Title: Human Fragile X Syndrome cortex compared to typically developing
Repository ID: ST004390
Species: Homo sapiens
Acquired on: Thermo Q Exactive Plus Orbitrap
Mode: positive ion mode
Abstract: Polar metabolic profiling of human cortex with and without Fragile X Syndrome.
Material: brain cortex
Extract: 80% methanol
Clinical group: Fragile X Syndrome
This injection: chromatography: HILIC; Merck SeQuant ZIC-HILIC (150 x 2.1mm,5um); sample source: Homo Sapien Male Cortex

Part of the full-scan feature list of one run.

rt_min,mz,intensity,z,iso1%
0.12,231.149,4.0e4,-,-
0.15,409.151,4.1e4,-,-
0.17,191.085,2.2e5,-,-
0.17,156.081,1.3e5,-,-
0.17,174.091,1.2e5,-,-
0.17,203.121,4.3e4,-,-
0.17,160.170,3.2e4,-,-
0.17,134.097,2.8e4,-,-
0.20,209.154,2.4e4,-,-
0.22,168.069,6.2e5,-,-
0.22,111.092,5.7e5,-,-
0.22,435.167,3.8e5,-,-
0.22,200.143,3.1e5,-,-
0.22,156.042,2.4e5,-,-
0.22,437.165,2.1e5,-,-
0.22,423.130,2.0e5,-,-
0.22,290.075,1.9e5,-,-
0.22,158.083,1.5e5,-,-
0.22,229.170,1.5e5,-,-
0.22,183.095,1.4e5,-,-
0.22,352.182,1.4e5,-,-
0.22,129.048,1.3e5,-,-
0.22,236.028,1.3e5,-,-
0.22,381.120,1.1e5,-,-
0.22,202.123,1.1e5,-,-
0.22,173.115,1.0e5,-,-
0.22,206.025,1.0e5,-,-
0.22,256.170,7.5e4,-,-
0.22,143.064,7.5e4,-,-
0.22,225.139,6.7e4,-,-
0.22,158.090,4.9e4,-,-
0.22,170.060,4.8e4,-,-
0.22,160.901,4.7e4,-,-
0.22,184.189,4.7e4,-,-
0.22,211.126,4.0e4,-,-
0.22,167.154,3.5e4,-,-
0.22,223.169,3.4e4,-,-
0.22,204.138,3.1e4,-,-
0.24,277.105,3.9e4,-,-
0.24,240.170,2.8e4,-,-
0.27,88.079,3.0e4,-,-
0.27,173.165,2.6e4,-,-
0.29,130.065,3.3e4,-,-
0.32,105.954,4.4e5,-,-
0.32,224.914,3.9e5,-,-
0.32,226.913,3.6e5,-,-
0.32,274.097,1.5e5,-,-
0.32,121.966,1.2e5,-,-
0.32,75.056,2.9e4,-,-
0.32,214.180,2.7e4,-,-
0.34,339.264,3.5e4,-,-
0.34,258.243,3.1e4,-,-
0.34,161.132,2.5e4,-,-
0.37,610.183,2.4e4,-,-
0.37,200.128,2.3e4,-,-
0.37,165.091,2.2e4,-,-
0.39,79.042,2.6e4,-,-
0.42,177.127,3.3e4,-,-
0.42,203.107,3.0e4,-,-
0.42,168.102,2.8e4,-,-
0.46,198.149,2.7e4,-,-
0.46,204.123,2.4e4,-,-
0.46,137.060,2.4e4,-,-
0.49,153.139,1.4e5,-,-
0.49,165.048,5.3e4,-,-
0.49,102.067,4.4e4,-,-
0.49,150.055,4.1e4,-,-
0.49,284.331,3.0e4,-,-
0.49,235.206,2.6e4,-,-
0.49,391.284,2.4e4,-,-
0.51,198.055,1.1e5,-,-
0.51,158.083,1.1e5,-,-
0.51,184.170,3.5e4,-,-
0.51,240.232,2.9e4,-,-
0.51,103.055,2.4e4,-,-
0.51,204.138,2.3e4,-,-
0.54,88.022,4.5e5,-,-
0.54,82.066,2.8e4,-,-
0.54,196.080,2.0e4,-,-
0.56,435.167,3.0e5,-,-
0.56,171.157,6.8e4,-,-
0.56,288.955,3.8e4,-,-
0.56,314.269,3.7e4,-,-
0.56,130.061,2.7e4,-,-
0.56,237.221,2.0e4,-,-
0.59,114.128,5.6e5,-,-
0.59,145.986,2.8e5,-,-
0.59,224.914,2.2e5,-,-
0.59,183.095,1.7e5,-,-
0.59,87.092,1.6e5,-,-
0.59,437.165,1.5e5,-,-
0.59,232.040,1.2e5,-,-
0.59,204.051,8.2e4,-,-
0.59,156.081,7.1e4,-,-
0.59,206.025,6.3e4,-,-
0.59,198.080,6.1e4,-,-
0.59,143.064,5.8e4,-,-
0.59,160.170,5.7e4,-,-
0.59,410.274,5.5e4,-,-
0.59,211.126,5.3e4,-,-
0.59,217.106,5.1e4,-,-
0.59,161.107,5.0e4,-,-
0.59,103.087,4.0e4,-,-
0.59,155.081,3.4e4,-,-
0.59,107.061,3.2e4,-,-
0.59,201.147,3.2e4,-,-
0.59,152.118,3.0e4,-,-
0.59,264.196,2.9e4,-,-
0.59,274.274,2.9e4,-,-
0.59,148.112,2.7e4,-,-
0.59,209.190,2.6e4,-,-
0.59,270.242,2.5e4,-,-
0.61,238.167,3.3e4,-,-
0.61,164.136,3.0e4,-,-
0.61,137.096,3.0e4,-,-
0.61,195.138,2.5e4,-,-
0.63,256.169,6.5e4,-,-
0.63,121.065,3.6e4,-,-
0.63,195.113,3.4e4,-,-
0.63,186.149,2.7e4,-,-
0.63,140.071,2.6e4,-,-
0.66,92.037,4.4e5,-,-
0.66,243.185,3.9e5,-,-
0.66,191.085,1.5e5,-,-
0.66,158.083,1.4e5,-,-
0.66,128.144,1.3e5,-,-
0.66,105.111,1.2e5,-,-
0.66,173.074,8.8e4,-,-
0.66,88.113,6.4e4,-,-
0.66,170.165,6.2e4,-,-
0.66,203.121,6.1e4,-,-
0.66,383.118,6.0e4,-,-
0.66,261.131,6.0e4,-,-
0.66,465.196,5.4e4,-,-
0.66,277.105,4.8e4,-,-
0.66,201.204,4.2e4,-,-
0.66,75.094,3.8e4,-,-
0.66,191.150,3.5e4,-,-
0.66,150.077,3.5e4,-,-
0.66,140.143,3.3e4,-,-
0.66,167.107,3.2e4,-,-
0.66,163.098,3.2e4,-,-
0.66,211.144,2.9e4,-,-
0.66,291.253,2.6e4,-,-
0.68,136.022,3.8e5,-,-
0.71,263.081,2.9e4,-,-
0.71,161.132,2.5e4,-,-
0.71,120.091,2.2e4,-,-
0.73,170.093,2.6e4,-,-
0.73,267.195,2.3e4,-,-
0.76,290.269,3.6e4,-,-
0.76,277.180,3.4e4,-,-
0.76,222.149,3.1e4,-,-
0.76,106.087,2.9e4,-,-
0.78,145.985,1.7e5,-,-
0.78,105.954,1.7e5,-,-
0.78,171.157,4.4e4,-,-
0.78,167.118,3.8e4,-,-
0.78,238.026,3.6e4,-,-
0.78,235.206,2.7e4,-,-
0.78,192.160,2.3e4,-,-
0.78,165.139,2.3e4,-,-
0.78,664.456,2.0e4,-,-
0.78,285.200,2.0e4,-,-
0.78,201.112,2.0e4,-,-
0.80,115.112,2.4e4,-,-
0.85,131.163,4.2e5,-,-
0.85,212.084,5.3e4,-,-
0.85,149.074,3.8e4,-,-
0.85,185.082,3.6e4,-,-
0.85,168.102,2.2e4,-,-
0.88,125.082,4.0e4,-,-
0.88,371.081,3.4e4,-,-
0.88,133.086,3.1e4,-,-
0.88,214.180,2.8e4,-,-
0.90,209.154,2.5e4,-,-
0.90,137.096,2.3e4,-,-
0.90,161.111,2.3e4,-,-
0.90,288.196,2.2e4,-,-
0.90,238.144,2.2e4,-,-
0.90,125.060,2.1e4,-,-
0.93,201.147,3.7e4,-,-
0.93,96.081,3.2e4,-,-
0.93,173.081,3.2e4,-,-
0.93,342.202,1.9e4,-,-
0.95,212.106,4.7e4,-,-
0.95,119.049,2.8e4,-,-
0.95,144.066,2.6e4,-,-
0.95,209.129,2.4e4,-,-
1.00,423.130,1.4e5,-,-
1.00,369.084,1.1e5,-,-
1.00,436.170,5.6e4,-,-
1.00,118.083,4.6e4,-,-
1.00,95.050,4.0e4,-,-
1.00,160.901,3.5e4,-,-
1.00,155.118,3.5e4,-,-
1.00,138.103,3.3e4,-,-
1.00,158.090,3.2e4,-,-
1.00,160.076,3.1e4,-,-
1.00,181.122,3.1e4,-,-
